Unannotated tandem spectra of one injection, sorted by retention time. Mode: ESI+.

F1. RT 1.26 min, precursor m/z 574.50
• 158.964; 31
• 206.894; 23
• 208.891; 15
• 216.923; 100
• 218.920; 39
• 226.951; 93
• 232.900; 20
• 264.852; 15
• 352.896; 18
• 390.799; 16
• 392.794; 20
• 400.827; 19
• 402.825; 18
• 420.884; 17

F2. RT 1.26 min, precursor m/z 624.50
• 158.963; 28
• 206.895; 13
• 216.923; 95
• 218.920; 33
• 226.951; 100
• 232.898; 20
• 342.867; 13
• 352.898; 23
• 400.826; 17
• 402.824; 15
• 410.856; 23
• 412.853; 17
• 420.884; 18
• 478.843; 15

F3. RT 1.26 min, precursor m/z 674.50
• 158.964; 27
• 216.923; 94
• 218.920; 40
• 226.951; 100
• 352.900; 25
• 400.828; 30
• 402.826; 28
• 410.856; 36
• 412.854; 23
• 420.887; 24
• 528.773; 19
• 536.806; 18
• 538.802; 19
• 664.743; 18

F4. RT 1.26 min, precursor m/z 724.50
• 158.963; 24
• 216.921; 88
• 218.918; 33
• 226.950; 100
• 352.896; 19
• 392.794; 21
• 400.826; 28
• 402.823; 28
• 410.855; 27
• 586.726; 20
• 596.754; 21
• 604.787; 22
• 606.787; 20
• 722.702; 24

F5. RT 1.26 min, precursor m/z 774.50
• 158.962; 21
• 216.920; 71
• 218.918; 24
• 226.950; 100
• 392.792; 20
• 400.824; 21
• 410.855; 21
• 644.683; 19
• 654.714; 20
• 664.742; 21
• 760.599; 18
• 768.631; 18
• 770.633; 25
• 772.624; 22

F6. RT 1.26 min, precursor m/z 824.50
• 158.963; 20
• 216.923; 62
• 218.920; 21
• 226.951; 100
• 232.897; 15
• 392.797; 15
• 402.825; 16
• 410.854; 15
• 420.883; 16
• 780.658; 16
• 800.719; 19
• 818.568; 18
• 820.563; 22
• 822.554; 17

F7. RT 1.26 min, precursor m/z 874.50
• 158.965; 20
• 216.923; 57
• 218.920; 18
• 226.953; 100
• 850.645; 18
• 852.646; 21
• 856.679; 24
• 858.684; 24
• 860.673; 25
• 862.662; 22
• 864.639; 21
• 866.691; 16
• 868.707; 17
• 870.682; 16

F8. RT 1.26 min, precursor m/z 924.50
• 158.965; 19
• 216.923; 48
• 218.919; 19
• 226.951; 100
• 902.624; 18
• 906.607; 27
• 908.606; 24
• 910.597; 22
• 912.602; 19
• 914.626; 22
• 916.633; 25
• 918.623; 28
• 920.622; 20
• 922.619; 23

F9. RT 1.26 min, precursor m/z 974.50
• 216.923; 56
• 226.951; 100
• 952.587; 27
• 953.607; 19
• 954.576; 25
• 956.543; 22
• 958.527; 26
• 962.579; 28
• 964.563; 32
• 966.574; 34
• 968.558; 27
• 970.551; 19
• 971.580; 23
• 972.572; 26

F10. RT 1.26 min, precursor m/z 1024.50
• 158.963; 21
• 216.922; 51
• 226.950; 100
• 1002.564; 26
• 1003.588; 22
• 1004.586; 22
• 1007.554; 25
• 1010.573; 31
• 1011.575; 24
• 1012.551; 31
• 1013.565; 23
• 1016.542; 29
• 1018.524; 20
• 1019.575; 21

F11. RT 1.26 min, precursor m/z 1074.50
• 216.923; 48
• 226.952; 100
• 1052.547; 43
• 1056.559; 39
• 1058.551; 39
• 1060.555; 33
• 1061.536; 33
• 1062.527; 36
• 1064.554; 35
• 1067.524; 27
• 1068.550; 29
• 1070.517; 36
• 1072.500; 30
• 1074.497; 26

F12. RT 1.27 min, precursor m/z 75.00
• 51.986; 6
• 53.004; 4
• 53.019; 6
• 55.052; 6
• 59.049; 100
• 60.052; 5
• 61.030; 6
• 62.021; 6
• 64.014; 9
• 65.037; 6
• 67.021; 13
• 69.012; 5
• 69.044; 6
• 70.062; 15

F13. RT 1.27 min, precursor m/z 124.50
• 56.050; 7
• 59.050; 5
• 64.016; 20
• 67.054; 5
• 68.981; 8
• 70.066; 47
• 77.039; 4
• 80.948; 100
• 82.945; 34
• 84.081; 40
• 85.082; 5
• 90.977; 30
• 110.011; 4
• 116.069; 11

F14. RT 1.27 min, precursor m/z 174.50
• 68.980; 9
• 80.946; 100
• 82.944; 51
• 90.976; 83
• 110.008; 6
• 110.069; 9
• 127.024; 6
• 138.903; 6
• 149.022; 8
• 155.076; 8
• 157.083; 6
• 158.965; 6
• 169.093; 6
• 171.097; 8

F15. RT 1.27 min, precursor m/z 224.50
• 80.946; 100
• 82.944; 34
• 90.975; 71
• 96.921; 9
• 158.962; 26
• 164.919; 12
• 177.059; 14
• 191.075; 8
• 203.051; 12
• 205.157; 6

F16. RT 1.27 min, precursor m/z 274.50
• 80.946; 100
• 82.943; 29
• 90.975; 34
• 96.920; 8
• 149.022; 10
• 150.012; 7
• 158.962; 22
• 164.919; 16
• 191.075; 12
• 206.892; 14
• 208.890; 11
• 216.921; 31
• 218.918; 12
• 226.950; 18

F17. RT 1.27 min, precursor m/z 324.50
• 80.947; 100
• 82.945; 33
• 90.976; 35
• 158.965; 16
• 164.921; 23
• 177.061; 25
• 191.077; 48
• 198.862; 15
• 206.895; 38
• 208.892; 22
• 216.923; 86
• 218.920; 40
• 226.953; 15
• 301.143; 18

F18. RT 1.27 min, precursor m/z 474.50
• 80.946; 18
• 90.975; 15
• 158.962; 28
• 198.860; 11
• 206.892; 26
• 208.890; 19
• 216.921; 100
• 218.918; 40
• 226.950; 57
• 232.896; 14
• 256.819; 14
• 264.851; 12
• 266.847; 13
• 352.896; 13

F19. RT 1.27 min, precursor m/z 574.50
• 158.963; 20
• 206.892; 23
• 208.890; 16
• 216.921; 100
• 218.919; 31
• 226.951; 56
• 254.822; 15
• 256.819; 18
• 264.852; 17
• 266.848; 16
• 390.798; 16
• 392.796; 20
• 400.825; 16
• 402.823; 16

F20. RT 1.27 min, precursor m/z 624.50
• 158.962; 22
• 206.893; 20
• 216.922; 100
• 218.919; 33
• 226.950; 74
• 232.896; 20
• 254.822; 17
• 256.820; 19
• 264.851; 16
• 382.767; 17
• 392.794; 19
• 400.825; 15
• 410.857; 17
• 508.711; 15

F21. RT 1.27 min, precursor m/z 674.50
• 158.963; 18
• 206.894; 17
• 216.922; 100
• 218.920; 33
• 226.950; 73
• 232.896; 18
• 390.800; 15
• 392.796; 19
• 400.825; 25
• 402.824; 25
• 410.858; 20
• 412.852; 15
• 528.769; 17
• 654.712; 15

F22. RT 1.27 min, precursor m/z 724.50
• 158.963; 20
• 216.922; 100
• 218.919; 37
• 226.951; 83
• 232.896; 19
• 390.797; 23
• 392.795; 29
• 400.826; 25
• 402.824; 27
• 410.855; 20
• 586.724; 25
• 596.753; 20
• 712.673; 23
• 722.702; 26

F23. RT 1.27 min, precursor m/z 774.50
• 216.922; 100
• 218.919; 39
• 226.951; 92
• 390.799; 26
• 392.794; 35
• 400.826; 29
• 402.826; 29
• 644.685; 25
• 654.711; 27
• 760.604; 31
• 762.603; 35
• 768.628; 28
• 770.634; 42
• 772.626; 34

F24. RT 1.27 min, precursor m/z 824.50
• 216.922; 100
• 218.919; 32
• 226.951; 100
• 762.597; 24
• 770.634; 25
• 802.497; 31
• 806.517; 24
• 808.531; 36
• 810.523; 44
• 812.532; 46
• 816.555; 38
• 818.569; 46
• 820.563; 48
• 822.558; 35

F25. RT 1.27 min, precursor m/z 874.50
• 158.963; 25
• 216.922; 83
• 218.920; 31
• 226.952; 100
• 232.896; 22
• 802.499; 26
• 808.521; 22
• 810.536; 26
• 818.562; 22
• 820.564; 23
• 852.641; 22
• 856.645; 32
• 858.670; 22
• 864.614; 28

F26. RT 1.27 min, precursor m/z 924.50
• 216.923; 73
• 226.952; 100
• 808.524; 32
• 810.526; 33
• 902.569; 35
• 904.590; 39
• 906.595; 46
• 908.609; 47
• 910.600; 41
• 912.591; 40
• 914.595; 46
• 916.613; 47
• 918.634; 34
• 922.574; 37

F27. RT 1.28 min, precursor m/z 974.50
• 216.922; 77
• 226.951; 100
• 952.519; 32
• 954.526; 44
• 956.541; 55
• 957.543; 29
• 958.539; 37
• 960.535; 44
• 962.545; 45
• 964.560; 49
• 966.568; 53
• 968.561; 40
• 970.562; 37
• 972.554; 44

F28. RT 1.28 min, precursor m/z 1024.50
• 216.921; 59
• 226.950; 100
• 1002.529; 40
• 1006.464; 44
• 1008.502; 49
• 1010.481; 62
• 1012.501; 51
• 1013.534; 38
• 1014.496; 56
• 1016.503; 50
• 1018.499; 48
• 1020.499; 35
• 1022.511; 50
• 1024.505; 62

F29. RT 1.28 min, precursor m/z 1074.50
• 216.923; 66
• 226.952; 100
• 1054.460; 48
• 1055.505; 38
• 1058.461; 46
• 1060.508; 44
• 1062.455; 67
• 1063.507; 40
• 1064.462; 44
• 1065.529; 40
• 1066.455; 48
• 1068.445; 39
• 1070.435; 45
• 1072.449; 41

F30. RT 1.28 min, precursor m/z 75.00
• 51.025; 10
• 53.003; 9
• 55.052; 20
• 56.049; 9
• 58.997; 8
• 59.048; 100
• 61.032; 23
• 62.019; 15
• 64.014; 15
• 65.038; 8
• 67.020; 10
• 69.044; 14
• 70.064; 16
• 72.081; 8

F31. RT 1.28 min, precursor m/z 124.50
• 56.049; 5
• 59.048; 4
• 64.015; 18
• 68.982; 5
• 70.064; 26
• 80.946; 100
• 81.030; 4
• 82.943; 32
• 84.080; 32
• 90.976; 20
• 116.069; 8

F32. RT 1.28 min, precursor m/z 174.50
• 80.947; 100
• 82.944; 54
• 90.976; 58
• 96.922; 9
• 110.010; 7
• 110.071; 12
• 120.003; 11
• 130.085; 7
• 138.906; 14
• 140.903; 10
• 156.077; 13
• 157.083; 16
• 169.093; 8
• 171.100; 13

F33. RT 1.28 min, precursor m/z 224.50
• 80.946; 100
• 82.944; 35
• 90.975; 55
• 96.920; 10
• 98.917; 4
• 158.962; 19
• 164.919; 9
• 177.059; 9
• 191.076; 6
• 203.052; 10

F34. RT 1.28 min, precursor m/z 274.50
• 80.947; 100
• 82.945; 31
• 90.977; 25
• 96.922; 10
• 138.906; 9
• 150.015; 7
• 158.964; 14
• 164.920; 14
• 191.075; 10
• 206.894; 18
• 208.891; 13
• 216.923; 29
• 218.920; 13
• 226.951; 12

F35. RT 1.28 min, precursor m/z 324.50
• 80.947; 100
• 82.944; 32
• 90.976; 28
• 96.921; 14
• 164.921; 15
• 191.075; 31
• 196.864; 12
• 198.861; 16
• 206.892; 38
• 208.890; 27
• 216.921; 79
• 218.918; 32
• 226.949; 12
• 301.138; 20

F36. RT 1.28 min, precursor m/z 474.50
• 80.947; 20
• 158.964; 22
• 198.862; 16
• 206.894; 28
• 208.890; 22
• 216.922; 100
• 218.920; 41
• 226.952; 44
• 232.899; 13
• 254.824; 14
• 256.821; 24
• 264.853; 15
• 266.851; 15
• 392.798; 13

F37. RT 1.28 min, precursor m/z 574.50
• 158.962; 17
• 206.892; 29
• 208.890; 19
• 216.921; 100
• 218.919; 31
• 226.950; 43
• 232.897; 14
• 254.822; 20
• 256.819; 28
• 264.851; 20
• 266.848; 18
• 382.766; 18
• 390.798; 16
• 392.794; 20

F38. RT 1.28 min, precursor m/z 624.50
• 158.962; 20
• 206.892; 24
• 216.921; 100
• 218.918; 35
• 226.950; 60
• 232.895; 20
• 254.822; 20
• 256.819; 29
• 264.849; 17
• 266.848; 19
• 382.763; 21
• 390.796; 17
• 392.794; 20
• 508.712; 19

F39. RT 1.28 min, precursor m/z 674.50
• 158.962; 16
• 206.892; 20
• 216.920; 100
• 218.918; 34
• 226.949; 60
• 232.895; 22
• 256.819; 15
• 390.797; 16
• 392.793; 18
• 400.824; 24
• 402.821; 20
• 410.851; 17
• 528.766; 16
• 654.713; 16

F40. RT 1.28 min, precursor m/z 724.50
• 216.921; 100
• 218.918; 35
• 226.950; 62
• 232.896; 20
• 390.797; 20
• 392.795; 28
• 400.827; 22
• 402.822; 21
• 576.701; 21
• 586.727; 22
• 702.649; 23
• 704.644; 21
• 712.676; 24
• 714.671; 21

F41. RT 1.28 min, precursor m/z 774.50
• 216.922; 100
• 218.920; 31
• 226.951; 73
• 382.766; 28
• 392.795; 34
• 636.659; 29
• 644.684; 31
• 752.576; 31
• 754.570; 34
• 760.605; 40
• 762.604; 45
• 764.598; 33
• 770.632; 53
• 772.631; 41

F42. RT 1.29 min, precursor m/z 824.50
• 216.921; 100
• 218.918; 35
• 226.951; 83
• 800.510; 37
• 802.499; 51
• 806.505; 46
• 808.534; 48
• 810.532; 68
• 812.533; 60
• 814.527; 40
• 816.530; 44
• 818.566; 52
• 820.562; 59
• 822.558; 49

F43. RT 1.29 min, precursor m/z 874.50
• 216.920; 100
• 218.917; 34
• 226.949; 94
• 790.468; 37
• 800.496; 35
• 802.497; 43
• 804.497; 36
• 808.522; 38
• 810.532; 47
• 812.523; 47
• 820.561; 34
• 854.586; 41
• 858.632; 45
• 864.595; 41

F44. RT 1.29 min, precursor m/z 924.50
• 216.924; 83
• 226.952; 100
• 792.469; 43
• 800.505; 55
• 802.501; 48
• 808.531; 51
• 810.532; 58
• 812.524; 51
• 902.564; 55
• 904.573; 56
• 906.595; 49
• 908.608; 54
• 912.553; 47
• 916.579; 59

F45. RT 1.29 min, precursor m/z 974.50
• 216.921; 100
• 226.950; 100
• 790.469; 41
• 792.474; 39
• 952.494; 55
• 954.535; 71
• 956.527; 71
• 958.522; 74
• 960.510; 54
• 962.522; 59
• 963.516; 42
• 964.556; 70
• 966.557; 46
• 968.536; 40

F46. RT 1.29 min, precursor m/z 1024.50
• 216.921; 78
• 226.951; 100
• 1001.515; 57
• 1002.468; 54
• 1004.471; 98
• 1008.473; 63
• 1012.492; 58
• 1014.496; 80
• 1015.477; 52
• 1016.497; 79
• 1018.479; 80
• 1020.487; 67
• 1022.503; 80
• 1024.514; 73

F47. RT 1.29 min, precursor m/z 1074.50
• 216.923; 68
• 226.951; 100
• 1052.429; 69
• 1054.387; 78
• 1056.434; 70
• 1060.429; 84
• 1061.458; 59
• 1062.422; 97
• 1063.477; 58
• 1064.430; 90
• 1066.433; 79
• 1068.443; 59
• 1070.432; 93
• 1072.458; 76

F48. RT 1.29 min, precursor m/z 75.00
• 53.001; 31
• 56.964; 13
• 58.998; 10
• 59.047; 100
• 61.026; 20
• 62.028; 22
• 64.014; 19
• 65.038; 10
• 67.019; 28
• 67.521; 14
• 68.020; 10
• 69.043; 19
• 70.065; 11
• 72.080; 22

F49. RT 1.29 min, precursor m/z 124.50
• 56.048; 4
• 59.048; 5
• 64.015; 17
• 70.064; 21
• 80.946; 100
• 82.943; 45
• 84.079; 25
• 90.975; 29
• 116.069; 6

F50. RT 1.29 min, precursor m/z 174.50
• 80.946; 100
• 82.944; 45
• 84.078; 9
• 90.975; 41
• 96.920; 5
• 110.070; 11
• 130.087; 5
• 138.905; 6
• 156.079; 6
• 157.085; 6
• 170.091; 4
• 171.098; 5

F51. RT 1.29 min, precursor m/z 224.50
• 80.947; 100
• 82.944; 36
• 90.976; 39
• 96.922; 11
• 98.919; 5
• 158.964; 12
• 164.923; 6
• 177.061; 4
• 191.038; 5
• 203.054; 11

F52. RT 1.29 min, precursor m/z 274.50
• 80.948; 100
• 82.945; 36
• 90.977; 23
• 96.922; 13
• 138.906; 12
• 158.964; 13
• 164.921; 13
• 191.041; 10
• 206.894; 23
• 208.890; 16
• 216.922; 31
• 218.920; 12
• 221.018; 18
• 226.951; 10

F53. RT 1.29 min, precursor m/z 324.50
• 80.948; 100
• 82.945; 37
• 90.977; 25
• 96.922; 17
• 191.042; 16
• 191.076; 19
• 196.865; 17
• 198.862; 17
• 206.894; 34
• 208.891; 28
• 216.922; 66
• 218.920; 32
• 280.091; 32
• 301.141; 20

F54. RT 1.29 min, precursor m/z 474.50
• 80.948; 25
• 158.965; 20
• 196.866; 17
• 198.864; 20
• 206.895; 37
• 208.893; 28
• 216.924; 100
• 218.922; 41
• 226.953; 38
• 232.899; 17
• 254.826; 21
• 256.823; 31
• 264.856; 17
• 266.852; 20

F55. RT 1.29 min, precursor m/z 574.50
• 206.896; 32
• 208.893; 22
• 216.925; 100
• 218.922; 33
• 226.954; 41
• 232.899; 17
• 254.826; 24
• 256.823; 32
• 264.855; 19
• 266.852; 20
• 382.769; 18
• 390.801; 19
• 392.798; 22
• 440.730; 17

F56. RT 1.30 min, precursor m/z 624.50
• 206.895; 27
• 208.892; 19
• 216.923; 100
• 218.920; 30
• 226.952; 53
• 232.898; 22
• 254.824; 32
• 256.821; 38
• 264.853; 21
• 266.850; 22
• 382.766; 29
• 390.799; 19
• 392.795; 26
• 508.717; 20

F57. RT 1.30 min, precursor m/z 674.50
• 206.894; 25
• 216.923; 100
• 218.920; 33
• 226.952; 52
• 232.897; 22
• 254.824; 19
• 256.820; 24
• 264.852; 17
• 382.767; 18
• 390.798; 17
• 392.794; 22
• 400.826; 20
• 402.826; 20
• 410.860; 16

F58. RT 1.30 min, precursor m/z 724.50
• 206.894; 20
• 216.923; 100
• 218.921; 33
• 226.952; 56
• 232.897; 22
• 390.799; 21
• 392.795; 25
• 400.827; 19
• 576.696; 22
• 586.728; 20
• 702.645; 23
• 704.646; 23
• 712.672; 22
• 714.672; 19

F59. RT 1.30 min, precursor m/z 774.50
• 216.923; 100
• 218.921; 33
• 226.953; 62
• 382.770; 26
• 390.801; 27
• 392.797; 32
• 750.579; 27
• 752.577; 34
• 754.574; 28
• 760.608; 40
• 762.606; 38
• 764.597; 32
• 770.630; 40
• 772.634; 42

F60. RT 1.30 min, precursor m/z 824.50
• 216.924; 100
• 226.953; 74
• 800.505; 40
• 802.504; 73
• 804.503; 48
• 806.522; 44
• 808.540; 59
• 810.533; 84
• 812.537; 63
• 814.524; 51
• 816.527; 50
• 818.565; 62
• 820.566; 67
• 822.560; 58

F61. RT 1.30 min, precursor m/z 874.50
• 216.922; 100
• 226.951; 79
• 790.469; 40
• 792.466; 46
• 798.498; 49
• 800.503; 62
• 802.502; 55
• 804.494; 44
• 808.536; 47
• 810.534; 53
• 812.527; 42
• 818.543; 40
• 822.550; 37
• 854.552; 37

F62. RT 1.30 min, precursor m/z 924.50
• 216.922; 100
• 226.952; 87
• 790.474; 57
• 792.468; 72
• 796.483; 60
• 798.500; 63
• 800.503; 77
• 802.494; 72
• 810.531; 79
• 812.530; 62
• 902.556; 62
• 906.596; 76
• 908.603; 76
• 912.547; 62

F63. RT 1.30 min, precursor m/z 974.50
• 216.924; 100
• 226.952; 88
• 784.442; 64
• 788.472; 56
• 790.473; 58
• 792.472; 64
• 794.461; 55
• 952.507; 71
• 954.525; 97
• 956.536; 90
• 958.525; 83
• 960.520; 73
• 962.517; 77
• 966.542; 55

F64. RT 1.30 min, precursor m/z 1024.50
• 216.923; 76
• 226.952; 75
• 1002.462; 79
• 1004.457; 79
• 1006.465; 79
• 1008.442; 65
• 1010.451; 69
• 1012.488; 56
• 1014.482; 100
• 1016.484; 74
• 1018.470; 64
• 1020.464; 57
• 1022.500; 66
• 1024.510; 60

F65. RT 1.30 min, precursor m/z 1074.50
• 216.924; 60
• 226.953; 76
• 802.499; 62
• 1052.410; 92
• 1054.405; 100
• 1056.396; 90
• 1058.411; 84
• 1060.419; 85
• 1062.459; 65
• 1064.423; 99
• 1066.434; 88
• 1068.420; 83
• 1070.440; 76
• 1072.438; 81

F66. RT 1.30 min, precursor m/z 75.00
• 51.024; 8
• 53.003; 11
• 53.018; 4
• 56.046; 16
• 57.035; 6
• 59.049; 100
• 60.051; 9
• 60.084; 12
• 61.030; 20
• 62.023; 9
• 64.016; 16
• 65.038; 6
• 70.063; 10

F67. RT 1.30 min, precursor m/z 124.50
• 64.017; 16
• 70.065; 19
• 80.948; 100
• 82.945; 39
• 84.081; 19
• 90.977; 20

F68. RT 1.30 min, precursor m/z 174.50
• 80.948; 100
• 82.946; 40
• 84.082; 7
• 90.978; 31
• 96.922; 7
• 110.072; 13
• 120.004; 4
• 130.088; 5
• 138.907; 5
• 140.904; 5
• 151.050; 5
• 156.078; 6
• 157.085; 7
• 171.100; 4

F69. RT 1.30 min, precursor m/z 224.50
• 80.948; 100
• 82.945; 44
• 90.977; 50
• 96.923; 15
• 98.919; 7
• 120.003; 5
• 158.965; 14
• 164.922; 6
• 177.060; 5
• 191.042; 10
• 202.072; 4
• 203.055; 18

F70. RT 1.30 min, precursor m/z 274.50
• 80.948; 100
• 82.945; 33
• 90.977; 17
• 96.923; 12
• 104.108; 8
• 138.908; 7
• 158.966; 8
• 164.921; 8
• 191.042; 10
• 206.896; 14
• 208.892; 10
• 216.924; 19
• 218.921; 7
• 221.020; 33

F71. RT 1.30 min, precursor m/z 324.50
• 80.947; 100
• 82.944; 46
• 90.976; 29
• 96.921; 23
• 191.040; 46
• 196.865; 22
• 198.862; 24
• 206.895; 45
• 208.891; 32
• 216.923; 80
• 218.921; 37
• 221.018; 54
• 280.092; 76
• 301.141; 24

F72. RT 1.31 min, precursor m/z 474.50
• 80.948; 26
• 191.043; 19
• 196.867; 17
• 198.864; 24
• 206.896; 40
• 208.892; 27
• 216.924; 100
• 218.922; 38
• 226.954; 35
• 254.826; 25
• 256.823; 41
• 258.821; 17
• 264.856; 21
• 266.851; 23

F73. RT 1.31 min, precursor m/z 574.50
• 198.862; 18
• 206.895; 34
• 208.891; 23
• 216.923; 100
• 218.921; 32
• 226.953; 37
• 254.825; 28
• 256.822; 37
• 258.819; 17
• 264.853; 21
• 266.852; 21
• 382.769; 21
• 390.800; 17
• 392.798; 24

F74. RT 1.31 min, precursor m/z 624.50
• 206.895; 30
• 208.892; 21
• 216.924; 100
• 218.921; 31
• 226.953; 46
• 232.899; 24
• 254.825; 36
• 256.823; 47
• 258.819; 23
• 264.854; 23
• 266.852; 23
• 382.769; 32
• 392.798; 24
• 508.715; 26

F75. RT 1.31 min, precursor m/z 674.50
• 191.042; 19
• 206.894; 24
• 216.923; 100
• 218.921; 31
• 226.953; 49
• 232.898; 22
• 254.824; 22
• 256.821; 29
• 264.853; 17
• 382.770; 18
• 392.796; 17
• 400.828; 19
• 402.827; 18
• 558.645; 18

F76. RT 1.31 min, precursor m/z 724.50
• 206.895; 21
• 216.924; 100
• 218.921; 34
• 226.954; 51
• 232.899; 24
• 256.823; 21
• 382.771; 24
• 390.803; 22
• 392.799; 26
• 576.703; 20
• 702.649; 24
• 704.647; 26
• 710.657; 21
• 712.674; 24

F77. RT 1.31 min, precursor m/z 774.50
• 216.923; 100
• 218.921; 34
• 226.952; 61
• 382.766; 33
• 392.796; 35
• 430.696; 29
• 752.575; 47
• 754.574; 34
• 760.606; 44
• 762.598; 45
• 764.598; 35
• 768.603; 42
• 770.634; 45
• 772.633; 43

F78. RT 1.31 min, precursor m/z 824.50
• 216.923; 100
• 226.952; 61
• 694.615; 39
• 802.504; 61
• 804.494; 58
• 806.497; 49
• 808.527; 63
• 810.532; 70
• 812.526; 64
• 814.518; 46
• 816.534; 53
• 818.556; 57
• 820.563; 62
• 822.552; 60

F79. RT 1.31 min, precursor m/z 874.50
• 216.923; 100
• 226.952; 76
• 782.444; 50
• 790.481; 46
• 792.470; 46
• 794.472; 47
• 798.503; 47
• 800.508; 79
• 802.501; 70
• 804.501; 47
• 808.533; 62
• 810.534; 64
• 812.530; 46
• 858.592; 48

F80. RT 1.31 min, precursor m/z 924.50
• 216.924; 98
• 226.953; 76
• 790.480; 67
• 792.471; 69
• 796.473; 66
• 800.509; 100
• 802.505; 92
• 804.504; 66
• 806.486; 63
• 810.535; 68
• 812.529; 78
• 902.542; 66
• 906.576; 82
• 916.553; 69

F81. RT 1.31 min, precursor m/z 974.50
• 216.924; 88
• 226.953; 82
• 780.448; 67
• 782.449; 81
• 784.447; 69
• 792.479; 65
• 952.503; 83
• 954.532; 68
• 956.537; 100
• 958.530; 86
• 960.514; 71
• 962.514; 84
• 964.537; 84
• 974.499; 68

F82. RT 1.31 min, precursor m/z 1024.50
• 216.923; 73
• 226.952; 71
• 782.442; 76
• 1002.451; 100
• 1004.455; 98
• 1006.463; 99
• 1010.447; 74
• 1012.463; 96
• 1014.496; 98
• 1016.486; 91
• 1018.484; 65
• 1020.465; 70
• 1022.487; 74
• 1024.485; 75

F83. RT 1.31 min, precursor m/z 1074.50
• 226.952; 71
• 800.494; 74
• 810.510; 68
• 1052.404; 90
• 1054.390; 96
• 1056.391; 88
• 1058.399; 92
• 1060.436; 64
• 1062.425; 94
• 1064.426; 100
• 1066.418; 78
• 1068.436; 80
• 1070.433; 79
• 1072.455; 83

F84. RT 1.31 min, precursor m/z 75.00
• 53.001; 80
• 53.038; 6
• 55.054; 18
• 57.034; 12
• 58.067; 12
• 59.049; 100
• 60.054; 6
• 61.030; 35
• 64.021; 13
• 67.524; 20
• 70.066; 24
• 72.081; 14

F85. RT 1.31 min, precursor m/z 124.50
• 56.050; 6
• 64.016; 14
• 70.066; 13
• 80.948; 100
• 82.945; 38
• 84.082; 18
• 90.977; 20

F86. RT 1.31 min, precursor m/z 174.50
• 70.065; 10
• 80.948; 100
• 82.945; 44
• 84.081; 9
• 90.977; 31
• 96.920; 6
• 110.072; 12
• 116.070; 5
• 130.086; 6
• 138.905; 8
• 140.903; 5
• 151.046; 6
• 156.075; 4
• 171.095; 5

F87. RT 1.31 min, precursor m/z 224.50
• 80.947; 100
• 82.945; 38
• 90.976; 47
• 96.922; 15
• 98.919; 7
• 120.003; 5
• 138.906; 4
• 158.965; 13
• 164.922; 5
• 177.063; 5
• 191.040; 14
• 203.053; 38
• 204.057; 5
• 219.083; 10

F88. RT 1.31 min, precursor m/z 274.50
• 80.946; 100
• 82.944; 31
• 90.975; 14
• 96.921; 12
• 104.106; 16
• 138.905; 7
• 140.903; 7
• 158.963; 6
• 191.040; 7
• 206.893; 11
• 208.888; 7
• 216.922; 14
• 218.919; 6
• 221.018; 42

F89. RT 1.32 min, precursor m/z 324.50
• 80.947; 100
• 82.944; 38
• 90.976; 22
• 96.921; 18
• 191.041; 34
• 196.866; 14
• 198.862; 19
• 206.895; 34
• 208.892; 22
• 216.924; 57
• 218.920; 27
• 221.019; 52
• 280.094; 77
• 301.145; 15

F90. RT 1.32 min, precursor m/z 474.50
• 80.948; 26
• 191.041; 26
• 196.866; 18
• 198.863; 27
• 206.895; 38
• 208.892; 28
• 216.923; 100
• 218.921; 42
• 226.953; 32
• 254.826; 29
• 256.823; 45
• 258.819; 19
• 264.855; 19
• 266.850; 23

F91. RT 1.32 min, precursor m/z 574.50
• 191.040; 22
• 206.893; 36
• 208.890; 26
• 216.922; 100
• 218.919; 34
• 226.951; 37
• 254.822; 26
• 256.820; 39
• 258.817; 19
• 264.853; 21
• 266.850; 22
• 382.767; 22
• 392.795; 22
• 450.755; 19

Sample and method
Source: Homo sapiens
Acquired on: TripleTOF 5600+
Study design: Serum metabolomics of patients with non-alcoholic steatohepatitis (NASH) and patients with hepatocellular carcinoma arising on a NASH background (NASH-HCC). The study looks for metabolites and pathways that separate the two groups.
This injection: clinical group: NASH with hepatocellular carcinoma; method: SWATH positive mode; material: serum
Study: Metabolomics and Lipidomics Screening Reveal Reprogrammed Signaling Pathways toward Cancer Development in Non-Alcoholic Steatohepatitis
